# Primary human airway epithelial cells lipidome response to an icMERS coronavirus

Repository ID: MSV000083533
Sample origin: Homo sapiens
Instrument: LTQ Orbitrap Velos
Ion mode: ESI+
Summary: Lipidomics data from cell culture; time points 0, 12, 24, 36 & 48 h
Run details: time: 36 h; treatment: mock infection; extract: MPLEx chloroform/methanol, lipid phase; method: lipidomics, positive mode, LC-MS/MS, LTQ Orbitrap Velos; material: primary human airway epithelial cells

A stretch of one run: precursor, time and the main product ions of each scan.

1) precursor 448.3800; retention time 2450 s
1. 105.0568,7.8
2. 146.1033,3.1
3. 164.0917,100.0
4. 310.3476,9.1
5. 328.3475,33.2
6. 430.4529,24.0
7. 431.3236,4.1

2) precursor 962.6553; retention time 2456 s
1. 635.3950,39.4
2. 877.3789,30.7
3. 878.5333,30.6
4. 889.5605,31.3
5. 899.5591,38.0
6. 902.5945,62.9
7. 903.6465,33.2
8. 904.7701,27.2
9. 918.3159,32.4
10. 926.2634,38.3
11. 933.1956,29.1
12. 941.7990,42.5
13. 944.6820,100.0
14. 945.6499,65.9

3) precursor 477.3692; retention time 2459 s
1. 357.3792,6.6
2. 387.4534,5.1
3. 388.4138,7.6
4. 393.3166,5.6
5. 403.2861,8.1
6. 417.4036,9.5
7. 419.3141,10.7
8. 420.3192,26.2
9. 421.3449,70.8
10. 431.5260,6.7
11. 433.5049,6.4
12. 441.5102,7.9
13. 459.4263,100.0
14. 460.3318,31.0

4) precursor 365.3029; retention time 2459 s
1. 137.1049,8.8
2. 179.1264,7.8
3. 197.1500,10.9
4. 211.1470,14.0
5. 225.1791,14.5
6. 239.1998,17.8
7. 253.1976,17.1
8. 267.2046,18.6
9. 281.2777,22.0
10. 295.3490,14.4
11. 309.2925,13.8
12. 319.3639,16.2
13. 329.3487,11.3
14. 347.3554,100.0

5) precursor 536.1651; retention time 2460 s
1. 149.0449,44.9
2. 167.0555,17.2
3. 221.0842,8.6
4. 223.0635,9.0
5. 225.0430,3.2
6. 239.0951,6.2
7. 281.0513,45.8
8. 299.0619,100.0
9. 341.0180,6.4
10. 344.9763,17.9
11. 359.0286,15.8
12. 415.0367,42.0
13. 417.8578,3.2
14. 476.8712,3.2

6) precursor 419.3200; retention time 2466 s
1. 85.0904,22.2
2. 127.0922,79.4
3. 141.1005,3.8
4. 149.0710,6.1
5. 221.1365,3.8
6. 261.2144,3.9
7. 275.1288,100.0
8. 293.1748,71.5
9. 297.2281,8.0
10. 362.2402,10.6
11. 363.2213,47.8
12. 401.4654,16.9

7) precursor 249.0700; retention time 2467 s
1. 118.1209,34.3
2. 132.1068,100.0
3. 179.2252,3.0
4. 207.2331,4.8
5. 231.2203,14.6

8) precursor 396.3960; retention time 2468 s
1. 267.2744,4.5
2. 312.2445,3.7
3. 323.3288,4.7
4. 335.2168,3.6
5. 336.3600,12.0
6. 337.3779,7.8
7. 338.3184,10.6
8. 340.4212,3.7
9. 350.3686,19.9
10. 360.3630,9.3
11. 364.6682,3.4
12. 368.4269,12.9
13. 378.3642,100.0
14. 379.3319,20.8

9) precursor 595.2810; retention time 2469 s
1. 239.2160,22.7
2. 322.0186,18.8
3. 576.8306,4.0
4. 578.2076,100.0

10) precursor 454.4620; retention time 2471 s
1. 291.2916,5.9
2. 370.2829,4.0
3. 373.1626,3.3
4. 380.3091,3.9
5. 384.3794,3.6
6. 394.3698,15.4
7. 395.2894,3.8
8. 396.4174,5.1
9. 409.3882,6.0
10. 419.4225,5.7
11. 422.3577,5.5
12. 426.4874,4.2
13. 436.3510,52.2
14. 437.3748,100.0

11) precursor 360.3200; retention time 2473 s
1. 239.2227,12.0
2. 240.1914,15.7
3. 249.1398,4.7
4. 305.1255,100.0
5. 342.2629,8.7
6. 343.1826,3.1

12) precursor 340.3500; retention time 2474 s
1. 255.2612,3.0
2. 270.2656,4.3
3. 284.3084,3.6
4. 303.3137,4.6
5. 304.3372,16.5
6. 305.3321,48.7
7. 322.3597,27.7
8. 323.3477,100.0
9. 340.3520,24.4

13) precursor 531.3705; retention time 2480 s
1. 285.2602,6.6
2. 322.2315,7.2
3. 336.2012,8.2
4. 410.3677,8.1
5. 448.4554,7.6
6. 455.3781,6.6
7. 457.4175,10.5
8. 459.3871,21.3
9. 471.5042,18.0
10. 473.6595,29.8
11. 475.4409,71.3
12. 512.5443,16.6
13. 513.4520,100.0
14. 514.4531,28.7

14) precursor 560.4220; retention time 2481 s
1. 438.4421,8.1
2. 473.4237,47.0
3. 475.3632,10.4
4. 476.2616,8.2
5. 499.4784,28.8
6. 500.3975,13.2
7. 501.4922,18.7
8. 502.4784,53.9
9. 504.6541,10.3
10. 517.4440,35.7
11. 525.4983,11.8
12. 541.8611,10.9
13. 542.4949,100.0
14. 543.3606,61.8

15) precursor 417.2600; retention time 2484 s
1. 132.1385,5.0
2. 305.1307,10.8
3. 361.1930,100.0
4. 417.2556,45.4

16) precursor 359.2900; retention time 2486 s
1. 83.0863,3.2
2. 95.0925,4.2
3. 97.1168,3.8
4. 105.0538,8.5
5. 109.1061,4.0
6. 123.0621,4.1
7. 137.1021,4.0
8. 221.2376,6.9
9. 239.2177,100.0
10. 239.8316,5.5
11. 313.3012,4.0
12. 341.2952,20.6

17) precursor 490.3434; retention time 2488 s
1. 321.1253,9.2
2. 322.1291,15.5
3. 377.1879,39.6
4. 378.1912,100.0
5. 433.2498,4.4
6. 434.2542,34.2

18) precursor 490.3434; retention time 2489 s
1. 377.2170,3.3
2. 378.2015,8.2
3. 433.2165,18.2
4. 434.3022,100.0
5. 472.3966,7.3

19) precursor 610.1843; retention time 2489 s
1. 149.0450,42.1
2. 167.0556,17.3
3. 221.0845,45.0
4. 225.0431,7.1
5. 239.0950,37.8
6. 266.9994,7.1
7. 281.0513,24.1
8. 285.0099,95.8
9. 299.0620,50.9
10. 344.9767,16.8
11. 355.0703,100.0
12. 400.9853,23.1
13. 415.0369,8.8
14. 418.9956,20.4

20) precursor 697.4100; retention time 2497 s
1. 323.3752,5.3
2. 559.3959,3.3
3. 577.5544,21.1
4. 599.5590,100.0
5. 600.4714,6.4
6. 609.4742,4.1
7. 637.4932,16.6
8. 638.5291,16.4
9. 639.4775,8.2
10. 651.4252,3.5
11. 653.5458,4.0
12. 661.6245,3.6
13. 679.5720,26.0
14. 680.5193,18.2

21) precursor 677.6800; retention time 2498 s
1. 117.0697,3.4
2. 184.0735,100.0
3. 185.0776,4.3
4. 194.2215,3.0
5. 201.0915,6.3
6. 353.7742,3.0

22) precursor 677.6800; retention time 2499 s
1. 184.0558,15.3
2. 338.3871,53.2
3. 339.3831,100.0
4. 340.3904,50.8
5. 565.6011,4.8
6. 603.4343,4.9
7. 617.5104,12.1
8. 618.3646,4.7
9. 619.6570,10.4
10. 621.4977,8.5
11. 641.4936,4.4
12. 659.5696,35.9
13. 660.6271,14.6
14. 661.6359,40.3

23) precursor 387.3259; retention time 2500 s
1. 173.0984,8.0
2. 201.1721,100.0
3. 219.1429,9.4
4. 329.2934,4.9
5. 331.2122,3.2
6. 369.3701,15.6
7. 370.3615,11.9

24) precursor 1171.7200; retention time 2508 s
1. 523.1168,35.5
2. 789.6587,41.6
3. 809.8146,24.2
4. 814.7285,39.7
5. 848.7385,25.7
6. 856.9105,22.5
7. 968.6686,26.3
8. 1053.6956,38.5
9. 1084.5697,31.7
10. 1085.5002,26.9
11. 1111.1185,24.7
12. 1114.1904,26.6
13. 1128.4810,50.3
14. 1153.7740,100.0

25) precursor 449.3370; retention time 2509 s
1. 109.0598,4.9
2. 123.1245,5.0
3. 140.1293,6.2
4. 164.1089,9.1
5. 165.0397,6.5
6. 347.4129,5.9
7. 349.4277,8.7
8. 393.4407,7.3
9. 403.4767,5.1
10. 413.3599,9.1
11. 421.4464,4.5
12. 431.3892,100.0
13. 432.2661,12.5
14. 433.1483,5.0

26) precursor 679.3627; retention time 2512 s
1. 183.9904,27.8
2. 549.3768,7.9
3. 559.4008,9.2
4. 567.2713,7.5
5. 575.4121,7.6
6. 603.5434,7.7
7. 619.2666,20.4
8. 620.4161,7.9
9. 621.5609,19.9
10. 623.4933,15.3
11. 647.5667,7.4
12. 660.7719,11.0
13. 661.5484,100.0
14. 662.4698,56.4

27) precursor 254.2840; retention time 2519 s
1. 114.1371,29.7
2. 138.1504,12.6
3. 152.1269,14.4
4. 156.1925,10.1
5. 194.1383,13.6
6. 195.1721,100.0
7. 196.1689,14.3
8. 198.1128,11.2
9. 208.1814,13.6
10. 212.1621,11.4
11. 218.1984,8.5
12. 219.1505,25.3
13. 236.1752,83.4
14. 237.2276,50.6

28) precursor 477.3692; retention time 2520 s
1. 349.2004,4.7
2. 389.4641,5.3
3. 393.2071,4.9
4. 403.3053,5.7
5. 404.4296,4.8
6. 405.2815,4.8
7. 417.3129,10.1
8. 418.2583,7.2
9. 419.3877,13.3
10. 421.3785,16.0
11. 431.4931,7.2
12. 435.1969,4.2
13. 459.3751,100.0
14. 460.3275,33.6

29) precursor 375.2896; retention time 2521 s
1. 105.0482,6.4
2. 137.0385,14.1
3. 239.2288,100.0
4. 239.8533,6.3
5. 253.2718,5.0
6. 357.3436,5.4

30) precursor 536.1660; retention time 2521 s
1. 149.0451,44.8
2. 167.0557,18.1
3. 221.0845,8.6
4. 223.0638,9.8
5. 225.0430,3.8
6. 239.0950,6.1
7. 264.2689,11.9
8. 281.0515,46.9
9. 282.2795,3.4
10. 299.0621,100.0
11. 341.0181,6.8
12. 344.9769,20.2
13. 359.0290,15.9
14. 415.0370,42.7
